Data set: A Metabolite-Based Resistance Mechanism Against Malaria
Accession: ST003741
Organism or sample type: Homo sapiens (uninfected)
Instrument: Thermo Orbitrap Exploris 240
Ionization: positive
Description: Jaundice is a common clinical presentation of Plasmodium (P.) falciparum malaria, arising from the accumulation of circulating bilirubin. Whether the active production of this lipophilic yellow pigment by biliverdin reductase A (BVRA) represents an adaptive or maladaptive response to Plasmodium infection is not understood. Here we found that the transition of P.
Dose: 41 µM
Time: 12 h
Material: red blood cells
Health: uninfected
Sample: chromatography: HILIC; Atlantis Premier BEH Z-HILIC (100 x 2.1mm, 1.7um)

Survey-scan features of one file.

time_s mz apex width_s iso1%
887 427.095 6.0e5 7 12
887 723.335 2.0e5 13 -
887 885.523 1.6e5 14 -
887 889.116 1.3e5 20 90
887 887.702 8.9e4 8 -
888 431.102 3.7e5 7 -
888 798.263 2.0e5 13 -
888 779.518 1.5e5 35 -
888 850.169 1.4e5 5 -
888 772.554 1.4e5 9 -
888 793.893 1.4e5 13 -
888 449.077 1.2e5 4 -
888 765.403 1.1e5 6 -
888 837.331 1.1e5 17 -
888 849.219 1.1e5 6 -
888 799.000 1.0e5 17 -
889 840.888 2.1e5 12 -
889 793.997 1.8e5 9 -
889 802.418 1.6e5 13 -
889 843.055 1.5e5 19 -
889 850.112 1.4e5 35 -
889 888.705 1.3e5 8 -
889 844.720 1.3e5 6 -
889 759.998 1.0e5 7 -
889 802.575 1.0e5 8 -
890 798.106 2.8e5 9 -
890 759.202 2.2e5 12 -
890 797.790 1.6e5 16 -
890 757.950 1.5e5 8 -
890 838.610 1.5e5 28 -
890 885.632 1.5e5 11 -
890 839.168 1.1e5 6 -
890 754.498 1.0e5 8 -
890 848.051 8.4e4 10 -
891 896.821 1.7e5 7 -
891 839.721 1.6e5 23 83
891 892.879 1.5e5 9 -
891 836.497 1.4e5 22 -
891 795.368 1.2e5 11 -
891 839.888 1.2e5 8 -
891 688.639 1.1e5 10 -
891 798.946 1.1e5 6 -
891 798.686 9.3e4 15 -
891 836.886 8.4e4 8 -
892 894.054 2.1e5 27 -
892 891.469 1.8e5 13 -
892 893.761 1.7e5 13 -
892 850.670 1.5e5 16 -
892 887.527 1.4e5 8 -
892 723.431 1.4e5 13 -
892 890.294 1.2e5 7 -
892 793.842 1.2e5 6 -
892 805.846 1.1e5 19 -
892 88.550 7.8e4 21 -
893 759.452 3.1e5 26 -
893 843.444 2.8e5 9 -
893 891.822 2.1e5 6 -
893 796.000 1.7e5 20 -
893 795.579 1.3e5 15 -
893 798.578 1.3e5 5 -
893 210.110 1.0e5 83 -
893 801.154 7.3e4 6 -
894 796.158 2.7e5 14 -
894 892.057 1.5e5 6 -
894 837.831 9.4e4 8 -
894 802.472 8.9e4 7 -
894 758.499 1.7e5 6 -
894 845.941 1.1e5 6 -
894 846.495 8.5e4 7 -
895 891.586 2.0e5 4 -
895 844.775 1.3e5 18 -
895 794.051 1.3e5 20 -
895 799.736 1.3e5 19 -
895 888.762 1.2e5 16 -
895 721.049 1.1e5 12 -
895 896.878 9.8e4 9 -
895 98.968 7.2e4 18 -
895 130.086 7.2e4 26 -
896 721.192 3.5e5 7 -
896 842.832 2.2e5 6 -
896 796.527 1.7e5 4 -
896 843.110 1.3e5 17 -
896 793.315 1.3e5 16 -
896 813.320 1.3e5 12 -
896 893.701 1.3e5 21 -
896 843.000 1.0e5 9 -
896 758.402 1.0e5 6 -
896 805.477 8.8e4 8 -
896 895.643 7.7e4 6 -
896 837.610 7.5e4 6 -
897 212.043 1.5e5 40 -
897 894.408 9.7e4 9 -
898 795.314 1.1e5 8 -
899 756.951 1.5e5 20 -
899 836.775 1.4e5 14 -
899 837.386 1.2e5 11 -
899 888.646 1.2e5 13 -
899 886.525 1.1e5 7 -
899 794.525 9.8e4 6 -
899 779.426 9.6e4 7 -
899 844.941 7.8e4 6 -
900 887.408 2.1e5 12 -
900 797.738 2.0e5 9 -
900 844.054 1.8e5 9 -
900 794.156 1.7e5 26 -
900 797.633 1.7e5 7 -
900 794.207 1.7e5 6 -
900 887.116 1.5e5 10 -
900 756.601 1.3e5 15 -
900 850.055 1.1e5 7 120
900 756.651 9.9e4 11 -
901 796.052 2.0e5 14 -
901 893.586 1.5e5 6 73
901 795.525 1.4e5 6 -
901 847.108 1.3e5 32 -
901 723.336 1.1e5 6 -
902 723.240 1.5e5 9 -
902 798.527 1.2e5 13 -
903 887.349 1.9e5 15 88
903 798.946 1.5e5 8 -
903 886.409 1.3e5 17 -
903 886.291 1.3e5 29 -
903 723.144 1.2e5 8 -
903 898.057 1.2e5 6 -
903 839.888 9.8e4 4 -
903 843.165 9.1e4 11 -
903 845.999 8.9e4 12 -
904 839.221 1.2e5 11 -
904 896.937 1.2e5 20 -
904 765.355 1.1e5 8 -
904 287.080 8.3e4 310 -
904 849.824 8.1e4 7 -
905 798.473 2.4e5 17 -
905 802.101 1.4e5 9 -
905 793.210 1.4e5 6 -
905 759.702 1.2e5 10 -
906 799.581 2.6e5 5 -
906 840.777 2.2e5 10 -
906 797.790 1.9e5 18 -
906 896.347 1.8e5 8 -
906 797.684 1.6e5 16 -
906 802.471 1.4e5 6 -
906 793.891 1.4e5 5 -
906 794.471 1.3e5 6 -
906 794.263 1.3e5 6 -
906 793.840 1.2e5 9 -
906 895.705 1.1e5 6 -
906 721.383 3.9e5 6 -
906 889.467 2.3e5 12 -
906 756.500 2.3e5 16 -
906 759.652 2.1e5 8 -
906 723.383 1.8e5 17 -
906 798.421 1.7e5 7 -
906 799.841 1.7e5 8 -
906 798.632 1.6e5 8 -
906 798.736 1.5e5 19 -
906 756.450 1.5e5 16 -
906 795.158 1.4e5 11 -
906 800.366 1.2e5 18 -
906 894.815 1.1e5 9 -
906 61.040 7.4e4 26 -
907 798.893 2.3e5 18 -
907 891.704 2.0e5 9 -
907 838.443 1.9e5 9 -
907 887.289 1.3e5 6 -
907 796.632 1.2e5 5 -
907 798.580 1.2e5 10 -
907 895.466 1.1e5 9 -
907 845.496 8.2e4 6 -
908 889.704 3.0e5 8 -
908 805.688 2.6e5 10 -
908 837.887 2.2e5 8 132
908 893.701 1.5e5 9 -
908 845.941 1.5e5 8 -
908 836.219 1.3e5 9 -
908 857.169 1.3e5 12 -
908 756.701 1.2e5 11 -
908 845.328 1.1e5 11 -
909 844.108 1.7e5 27 -
909 755.048 1.4e5 11 -
909 890.176 1.1e5 17 -
909 885.744 1.1e5 5 -
909 836.277 8.6e4 9 -
909 847.943 8.6e4 11 -
910 850.114 2.2e5 10 -
910 799.734 2.2e5 6 -
910 796.684 1.9e5 16 -
910 839.553 1.6e5 18 -
910 896.289 1.6e5 12 -
910 886.526 1.5e5 10 76
910 886.233 1.4e5 8 -
911 837.942 2.4e5 29 -
911 839.777 2.0e5 9 -
911 794.102 1.9e5 17 -
911 843.999 1.8e5 16 -
911 846.497 1.7e5 12 -
911 757.750 1.6e5 13 -
911 688.593 1.4e5 9 -
911 892.645 1.4e5 12 -
911 805.793 1.4e5 8 -
